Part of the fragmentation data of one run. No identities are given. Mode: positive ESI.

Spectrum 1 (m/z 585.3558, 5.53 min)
102.0664:289 124.0796:249 133.0851:999 134.0873:94 144.0759:240 146.0932:176 155.0975:148 166.0886:171 168.1048:108 177.1107:493 178.1140:85 188.1026:83 190.1183:57 199.1221:52 221.1363:191 265.1635:88 349.1804:62 393.2059:68 437.2280:53 481.2633:53 525.2868:46 569.3152:76

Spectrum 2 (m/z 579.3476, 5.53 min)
102.0666:353 111.0719:57 117.0909:60 124.0795:338 131.0692:71 133.0846:999 134.0871:74 146.0919:231 155.0975:249 159.0983:55 166.0889:78 168.1063:70 175.0941:83 177.1111:461 178.1146:49 219.1195:42 221.1370:157

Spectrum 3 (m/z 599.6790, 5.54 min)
102.0655:259 124.0800:92 133.0851:856 134.0871:99 144.0752:999 146.0926:81 155.0981:95 166.0886:503 177.1106:795 188.1034:235 199.0923:122 210.1160:184 221.1367:255 232.1260:179 265.1618:110 276.1511:83 349.1812:84 569.3097:103

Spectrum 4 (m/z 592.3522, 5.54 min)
102.0665:327 124.0790:280 133.0849:999 134.0890:75 137.0590:87 144.0763:436 146.0922:158 152.0585:91 155.0972:157 159.0979:75 166.0869:235 177.1101:722 178.1145:88 188.1023:138 199.1242:82 210.1143:109 221.1361:215 309.1891:79 393.2061:72 437.2367:167 525.2857:86 551.2992:86

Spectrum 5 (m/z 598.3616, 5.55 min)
102.0668:188 124.0788:234 131.0675:157 133.0849:999 134.0881:150 144.0757:475 155.0970:112 166.0889:365 168.1065:93 174.0693:107 177.1108:705 178.1139:88 188.1011:327 190.1180:82 199.1207:81 210.1139:195 221.1376:227 232.1266:138 262.1210:93 375.1925:113 391.1931:86 525.2891:81

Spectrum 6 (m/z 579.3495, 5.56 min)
102.0665:753 113.0592:104 115.0742:81 124.0790:470 125.0428:74 133.0851:999 144.0780:62 146.0931:311 155.0983:218 157.0829:104 164.1019:62 168.1059:71 177.1111:560 178.1149:87 185.0906:77 210.8993:68 216.1041:63 221.1395:63 239.1457:82 327.1902:101 483.7557:67 523.0678:63

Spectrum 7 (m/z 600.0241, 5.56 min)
102.0667:347 124.0799:250 131.0675:80 133.0846:999 144.0748:322 146.0927:308 155.0979:191 166.0877:225 168.1041:75 175.0952:122 177.1104:767 178.1151:77 188.1015:188 190.1165:65 199.0921:59 199.1236:88 221.1352:263 265.1615:66 349.1812:71 393.2056:58 481.2591:81 569.3076:99

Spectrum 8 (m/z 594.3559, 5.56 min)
102.0670:400 111.0713:88 113.0579:67 115.0724:54 117.0908:85 124.0794:425 131.0672:124 133.0847:999 134.0885:59 144.0744:174 146.0926:212 155.0976:129 166.0872:70 168.1061:49 175.0911:65 176.1011:42 177.1104:604 178.1129:76 199.1236:64 221.1355:92 265.1685:45 569.3285:42

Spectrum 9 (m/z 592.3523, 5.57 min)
102.0662:355 117.0903:77 124.0802:263 131.0709:71 133.0849:999 134.0899:50 144.0762:80 146.0922:271 155.0976:110 166.0888:72 175.0944:80 177.1105:332 178.1133:71 199.1252:59 221.1368:44 265.1620:45

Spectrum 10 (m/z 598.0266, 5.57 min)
102.0671:684 103.0686:84 117.0906:66 124.0805:566 131.0702:92 133.0854:879 134.0881:173 144.0763:411 146.0921:317 155.0988:338 166.0868:140 168.1049:216 175.0986:153 177.1099:999 178.1123:174 199.1221:121 221.1368:197 265.1680:105 309.1828:76 419.2254:85 437.2318:115 569.3146:67

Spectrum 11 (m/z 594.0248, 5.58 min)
77.8894:61 89.0609:54 102.0663:289 103.0706:100 111.0721:152 115.0731:75 117.0882:80 124.0794:147 133.0845:999 134.0894:98 144.0749:57 146.0911:342 155.0977:302 159.1017:57 164.0979:55 168.1066:101 177.1096:263 178.1127:73 190.1229:56 221.1388:77 270.1693:52 415.2571:55

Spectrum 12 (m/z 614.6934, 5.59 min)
102.0665:311 113.0575:76 117.0919:160 124.0791:390 131.0710:113 133.0846:999 144.0752:548 146.0934:285 155.0988:207 166.0883:258 168.1058:172 175.0943:90 177.1107:993 178.1152:88 188.1014:124 190.1167:82 221.1362:324 232.1274:84 265.1633:125 349.1810:75 481.2545:96 507.2865:77

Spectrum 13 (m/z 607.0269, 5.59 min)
102.0668:416 111.0692:66 124.0799:288 131.0697:77 133.0845:999 134.0897:55 135.0894:66 135.1060:52 144.0753:172 146.0927:310 155.0963:299 159.0999:51 166.0876:136 168.1024:103 175.0927:92 177.1105:529 188.0982:47 199.1245:72 221.1360:99 232.1267:84 435.2144:46 464.2471:48

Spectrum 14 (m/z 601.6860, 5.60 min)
82.9297:141 102.0672:513 124.0782:373 133.0606:119 133.0839:999 136.0725:218 144.0765:230 144.0988:120 145.0753:143 146.0930:145 159.1015:140 161.1170:164 166.0878:234 177.1105:263 199.1234:125 215.1249:192 215.1816:113 221.1341:232 255.0819:113 328.1509:131 519.0883:133 564.0428:127

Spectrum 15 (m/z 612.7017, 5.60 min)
102.0661:340 103.0685:47 110.0672:68 111.0701:66 113.0580:76 117.0908:61 124.0798:159 131.0686:75 133.0847:999 134.0861:61 144.0737:69 146.0909:115 155.0948:121 166.0875:103 168.1082:54 177.1100:567 178.1118:63 221.1362:186 239.1519:55 327.2062:44 437.2334:41 503.3000:46

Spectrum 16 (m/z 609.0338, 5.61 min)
102.0665:395 111.0726:98 124.0787:524 128.0930:53 129.0970:54 131.0678:147 133.0842:999 137.0615:75 146.0909:132 155.0958:133 159.0985:54 160.0413:57 168.1030:115 177.1100:391 177.1349:69 188.1016:52 265.1641:66 311.8200:55 315.8945:52 447.8908:55 513.9150:53 605.8574:55

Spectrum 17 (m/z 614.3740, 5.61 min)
89.0648:166 102.0655:261 124.0798:371 131.0696:231 133.0848:999 144.0788:256 146.0902:161 155.0968:158 156.1051:100 166.0911:260 177.1100:432 178.1119:114 190.1147:165 199.1272:164 207.0256:144 219.1258:142 221.1362:322 265.1622:188 349.1774:114 393.1981:125 475.4362:110 481.2595:156

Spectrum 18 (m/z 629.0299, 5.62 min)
102.0665:341 113.0577:112 124.0784:543 133.0843:999 134.0887:133 144.0753:320 146.0916:230 155.0976:323 166.0883:321 168.1050:113 175.0939:136 177.1107:795 178.1126:111 188.1031:303 199.1230:147 221.1341:455 265.1632:124 397.2440:93 435.2149:112 437.2288:137 570.3182:102 613.3466:119

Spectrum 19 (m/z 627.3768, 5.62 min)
102.0664:381 124.0789:265 131.0675:128 133.0841:999 134.0891:96 143.0696:92 144.0758:213 146.0930:167 155.0968:170 166.0869:210 168.1038:71 175.0948:107 177.1097:631 178.1134:118 188.0997:82 199.1247:130 221.1349:164 283.1698:78 309.1841:71 393.1984:79 624.0335:323 625.0400:72

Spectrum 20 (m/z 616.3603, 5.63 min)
102.0660:345 117.0915:209 123.0766:129 125.0760:147 126.0538:127 133.0835:999 135.1021:132 136.0650:136 146.0906:319 155.0978:168 168.0993:132 177.1105:429 199.1176:130 205.1024:144 212.1277:151 221.1356:240 254.1396:129 415.9740:140 493.9927:153 531.2411:129 540.0054:144 558.0173:142

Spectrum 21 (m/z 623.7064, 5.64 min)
540.0026:109 622.0259:999

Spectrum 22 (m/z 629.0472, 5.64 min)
102.0655:505 108.0283:91 124.0770:288 133.0848:999 144.0753:248 146.0923:215 155.0962:133 159.0973:123 169.1105:89 173.1332:85 175.0898:90 177.1089:239 188.0985:126 219.1116:87 221.1322:117 248.1566:92 265.1597:126 270.0342:84 430.4812:92 437.2321:124 481.2549:104 551.3030:90

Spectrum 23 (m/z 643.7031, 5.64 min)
102.0656:305 117.0901:151 124.0807:152 133.0831:999 134.0879:134 144.0758:415 146.0907:184 155.0974:328 166.0876:657 175.0951:157 177.1092:655 178.1129:136 188.1016:175 193.1115:170 221.1359:265 233.0682:93 239.1390:95 265.1598:230 349.1795:141 427.2169:125 455.9833:101 465.9426:99

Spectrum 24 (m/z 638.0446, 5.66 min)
102.0659:516 111.0719:87 115.0735:132 117.0914:79 124.0789:464 125.0884:83 133.0837:999 141.1042:76 146.0916:358 155.0950:221 175.0950:80 177.1084:446 178.1085:114 203.1248:109 206.7810:106 218.0556:89 221.1352:363 239.1465:100 347.2286:79 348.1849:80 382.2044:83 602.0178:99

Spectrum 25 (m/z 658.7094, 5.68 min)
102.0647:152 120.0782:112 124.0798:117 131.0709:131 133.0831:999 134.0887:119 144.0728:296 146.0911:303 155.0971:255 166.0870:144 177.1087:715 178.1118:108 188.0989:106 201.1065:107 221.1332:234 232.1240:154 347.1545:113 393.1974:151 437.2287:105 526.2837:96 526.5878:95 604.3321:100

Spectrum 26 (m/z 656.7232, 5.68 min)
102.0647:294 111.0725:78 117.0882:115 124.0776:371 131.0641:158 133.0830:999 134.0868:131 144.0751:450 146.0900:141 155.0965:202 166.0873:162 177.1092:602 182.0601:128 188.0994:227 208.0549:84 221.1341:177 265.1578:100 310.1946:91 384.1497:85 400.3495:82 519.7659:108 613.3340:106

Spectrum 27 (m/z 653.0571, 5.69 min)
95.0472:60 102.0657:274 111.0708:76 113.0585:77 124.0796:170 133.0837:999 134.0887:92 144.0718:60 146.0903:100 152.0555:61 155.0940:98 166.0894:68 176.9967:60 177.1095:340 178.1163:112 196.0735:62 303.0845:81 310.1503:57 347.7969:60 476.2410:64 578.2441:59 651.3754:76

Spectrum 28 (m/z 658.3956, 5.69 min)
102.0666:580 129.0988:163 133.0844:999 144.0760:317 146.0916:222 155.0959:356 166.0867:301 175.0946:228 177.1100:545 188.0992:281 199.1220:151 276.1836:165 308.9822:151 309.1814:199 393.2021:171 487.3012:173 495.3158:155 507.6058:155 517.7560:171 541.2756:149 569.3093:171 631.4001:153

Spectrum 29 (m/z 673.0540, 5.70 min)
124.0800:363 133.0841:997 136.0761:322 138.0332:218 144.0755:317 145.0835:206 146.0931:242 155.0945:259 166.0858:392 177.1099:999 188.1028:406 199.0894:256 199.1283:218 221.1125:210 221.1351:404 222.1379:266 267.1640:237 309.1884:295 349.1770:256 481.2605:327 634.7462:261 637.1071:208

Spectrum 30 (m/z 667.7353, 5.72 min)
102.0657:193 124.0782:204 129.1019:64 133.0850:213 134.0874:56 136.0815:57 137.0548:53 146.0898:90 152.0600:51 159.0892:62 175.0935:62 177.1112:236 178.1129:74 220.0908:52 330.9660:53 358.1360:57 401.2090:56 433.9675:62 469.2894:51 539.9985:91 622.0290:999 623.0358:168

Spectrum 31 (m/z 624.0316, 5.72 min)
477.9890:53 540.0040:125 558.0147:52 622.0291:999

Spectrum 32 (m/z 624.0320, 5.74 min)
477.9874:59 540.0052:111 558.0144:47 622.0286:999

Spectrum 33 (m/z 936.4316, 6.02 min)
110.0666:339 120.0795:687 129.1007:820 136.0743:629 141.1021:366 158.0892:397 159.0891:999 160.0928:287 166.0888:357 169.0955:345 185.0907:276 186.1252:505 199.1077:334 213.1566:299 216.0941:311 216.1253:301 230.0806:314 298.1407:320 329.1599:459 542.2403:432 630.3601:353 640.3436:297

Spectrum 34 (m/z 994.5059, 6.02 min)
110.0720:200 120.0796:779 129.1019:999 130.0512:177 156.1030:207 158.0887:262 159.0933:243 169.0967:222 171.1120:428 181.0605:177 181.0957:434 185.1233:184 186.1209:280 199.1073:200 214.1156:246 262.1178:208 280.1611:207 290.1164:187 353.1418:179 357.1505:173 542.2350:220 707.3339:219

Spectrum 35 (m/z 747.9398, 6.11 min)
103.0548:176 104.0526:157 110.0690:162 120.0791:602 129.1014:999 136.0734:171 141.1013:174 143.0770:118 143.1159:130 159.0889:135 185.1285:139 201.1203:129 205.0908:126 209.1365:124 212.1037:177 217.1049:149 227.0990:130 231.1227:137 247.1425:138 295.1345:148 302.0969:160 710.3865:116

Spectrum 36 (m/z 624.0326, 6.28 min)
477.9872:61 540.0045:150 558.0150:41 622.0291:999

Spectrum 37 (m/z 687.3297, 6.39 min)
104.0519:910 120.0830:286 158.0967:386 159.0903:483 188.0690:999 203.1205:555 205.0960:635 217.0892:192 217.0973:360 245.0942:952 246.0962:336 247.0904:204 276.1356:398 298.1140:191 316.1653:402 344.1604:762 345.1710:196 413.1825:480 426.1763:230 518.3054:233 542.2265:324 687.3257:731

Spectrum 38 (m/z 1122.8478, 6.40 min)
110.0708:169 120.0798:999 129.1001:185 153.1003:158 191.1155:270 199.0681:156 201.0676:188 201.1043:418 205.0939:176 217.0831:158 229.0985:510 270.1075:233 272.1033:208 341.1428:313 358.1676:199 376.1649:500 377.1698:188 382.1330:150 454.2300:248 489.2493:331 764.4080:153 898.9656:171

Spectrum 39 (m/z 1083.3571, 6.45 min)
120.0816:328 129.0999:999 185.0527:354 187.1063:517 214.1573:282 215.1026:259 215.1380:404 231.1699:334 232.0734:380 233.1653:252 261.1575:334 263.0998:334 285.1519:319 330.1287:256 332.1189:250 344.1485:282 347.1010:300 356.2261:321 357.1763:369 445.1565:276 674.3312:291 730.8964:421

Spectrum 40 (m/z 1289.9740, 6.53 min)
120.0788:272 129.1017:999 136.0723:197 159.0900:260 187.1048:447 201.1219:297 215.1015:456 215.1362:468 228.1684:395 231.1693:385 233.1627:434 243.1319:408 244.0888:613 261.1587:497 285.1528:227 301.1462:200 326.1338:220 356.2273:364 357.1735:197 397.2093:202 398.2342:206 730.8868:231

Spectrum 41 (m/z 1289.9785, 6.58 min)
120.0793:947 129.1016:999 187.1059:272 201.1223:259 215.1009:462 215.1378:323 228.1701:247 233.1638:504 243.1319:289 244.0906:343 261.1580:319 301.1479:253 330.1270:263 344.1410:272 347.1039:190 356.2271:395 357.1734:310 390.2022:210 391.1998:191 462.1320:232 598.3577:192 730.8857:229

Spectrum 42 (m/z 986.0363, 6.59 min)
110.0696:256 120.0780:839 120.1035:343 129.1005:999 136.0754:410 159.0874:421 174.0561:266 181.0972:253 213.1005:276 216.1422:248 217.1326:307 223.1062:274 223.1508:269 230.1102:289 231.0608:292 240.1301:359 242.1908:258 270.1054:253 306.1360:266 337.1863:312 356.1490:261 660.3188:281

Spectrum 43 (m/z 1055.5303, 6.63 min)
110.0709:207 120.0792:909 129.1006:999 130.0618:229 130.1028:223 136.0723:193 141.0667:198 159.0882:427 160.0946:203 187.1057:450 187.1406:225 198.1272:297 201.1219:315 216.1030:257 228.1691:207 231.1697:265 233.1650:293 243.1297:262 244.0927:240 314.1696:308 344.1400:286 390.2077:196

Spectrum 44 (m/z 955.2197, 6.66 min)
110.0704:329 120.0816:999 129.1013:694 136.0737:324 159.0898:637 185.1234:313 199.0727:343 207.1140:395 216.0948:642 231.0988:305 233.0589:362 245.0913:296 263.0973:318 358.1576:313 364.1403:390 408.2309:299 583.2828:362 630.4196:357 675.3171:327 716.4552:360 823.5045:379 838.4240:302

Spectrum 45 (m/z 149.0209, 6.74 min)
48.9533:84 93.0336:186 94.0390:100 111.0423:100 121.0277:460 121.0531:52 122.0312:172 149.0208:999

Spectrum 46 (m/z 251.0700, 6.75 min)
93.9844:76 111.9960:110 121.0017:156 121.0258:131 139.0102:92 140.9808:72 148.9641:72 149.0201:999 150.0235:153 153.9939:69 166.9758:101 167.9914:72 175.9817:74 186.0010:104 195.0089:164 196.9670:70 207.0277:82 220.9501:84 222.9545:94 226.9921:81 238.9565:118 243.0503:69

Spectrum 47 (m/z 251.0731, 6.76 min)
102.9925:72 111.9992:112 121.0041:112 130.0089:165 132.9729:67 139.0170:76 149.0219:999 150.0263:180 163.0055:94 165.9987:77 166.9760:83 167.0320:68 177.0023:83 178.9784:136 181.0091:125 186.0058:195 195.0104:244 204.0163:104 204.9542:81 207.0309:124 223.9660:79 225.0444:78

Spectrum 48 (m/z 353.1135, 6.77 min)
102.9946:45 111.9984:52 121.0036:72 130.0096:135 139.0134:70 149.0222:157 167.9955:206 172.0078:42 177.0015:256 186.0058:391 195.0116:999 204.0161:370 204.9793:44 207.0318:49 209.0271:56 214.0367:47 223.0429:94 225.0421:44 233.0110:41 251.0210:68

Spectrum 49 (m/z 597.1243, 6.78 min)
149.0214:81 207.0312:80 225.0431:56 233.0120:95 243.0527:50 245.0798:41 251.0202:107 269.0313:142 281.0496:623 282.0518:88 299.0588:999 300.0625:218 317.0699:245 375.0381:93 393.0459:126 411.0508:50

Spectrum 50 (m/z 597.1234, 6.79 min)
149.0221:62 150.0254:58 207.0300:78 225.0417:46 233.0121:110 251.0230:113 269.0318:174 281.0482:683 282.0514:149 287.0362:42 299.0582:999 300.0615:163 317.0702:216 318.0765:61 393.0435:104 394.0433:48 396.9932:52

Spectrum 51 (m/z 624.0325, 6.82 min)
477.9885:47 540.0046:127 622.0294:999

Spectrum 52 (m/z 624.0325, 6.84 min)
475.9930:43 477.9880:49 540.0054:141 558.0156:44 622.0292:999

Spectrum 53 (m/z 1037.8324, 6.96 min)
104.0525:515 110.0684:303 120.0793:287 129.0992:247 130.0655:351 147.1094:320 159.0881:602 230.1173:257 233.1620:220 245.0935:999 246.1789:330 313.1491:199 316.1680:295 344.1628:937 347.2267:361 413.1899:366 458.2558:201 476.2859:216 544.2336:239 574.8137:247 707.2854:226 1037.8352:658

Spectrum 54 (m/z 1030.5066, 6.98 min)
104.0514:445 120.0796:794 129.1011:233 130.0624:261 147.1115:225 159.0907:999 233.1626:286 245.0937:843 246.1803:215 316.1666:214 344.1641:656 347.2284:598 413.1844:227 458.2616:218 475.2869:682 542.2234:388 574.3518:282 667.3264:289 667.8273:245 707.3060:246 737.4143:220 820.3892:264

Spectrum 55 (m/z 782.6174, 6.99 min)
104.0548:234 110.0710:243 120.0787:999 129.1008:519 136.0735:283 166.0591:186 171.1108:129 185.0529:151 185.0897:156 199.1793:170 203.1170:130 205.0960:180 213.0840:168 215.1342:143 228.1282:166 231.0928:159 240.1277:178 242.1479:160 245.0925:143 365.1369:129 501.2692:137 524.3378:154

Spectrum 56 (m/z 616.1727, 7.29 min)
110.0736:19 214.1684:21 269.0372:18 290.9934:18 321.1138:20 381.9402:19 410.0747:20 441.2697:19 443.6865:21 448.8811:19 484.5130:21 498.1507:50 543.1464:29 546.1490:18 555.1685:33 557.1612:434 558.1655:142 559.1666:38 560.1673:25 566.2599:18 614.1769:108 616.1754:999

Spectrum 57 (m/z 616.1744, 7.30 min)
498.1487:62 498.1987:22 555.1637:66 556.1757:27 557.1621:523 558.0118:29 558.1638:145 614.1825:84 616.1755:999

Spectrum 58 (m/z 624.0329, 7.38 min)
477.9878:47 540.0056:113 558.0144:44 622.0293:999

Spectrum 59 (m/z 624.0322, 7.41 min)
393.9695:41 477.9880:49 540.0045:133 622.0292:999

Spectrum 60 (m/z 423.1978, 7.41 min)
111.9585:40 119.0873:40 133.9727:36 149.0225:36 163.0380:38 167.0345:41 170.0097:40 174.9910:36 185.0105:44 197.9944:36 211.1450:36 216.8297:38 219.1835:39 219.8698:36 236.8570:43 254.0357:45 302.7784:38 313.2063:51 337.2336:36 343.9027:45 394.2873:38 423.1987:999

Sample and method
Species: Homo sapiens
MS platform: maXis
Preparation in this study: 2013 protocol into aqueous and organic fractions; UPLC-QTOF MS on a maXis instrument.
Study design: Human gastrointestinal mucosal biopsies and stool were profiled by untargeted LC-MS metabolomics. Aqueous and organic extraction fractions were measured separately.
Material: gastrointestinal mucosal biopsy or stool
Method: aqueous extract, maXis
Project: Human dataset
Tags: Human, Gastrointestinal tract
Accession: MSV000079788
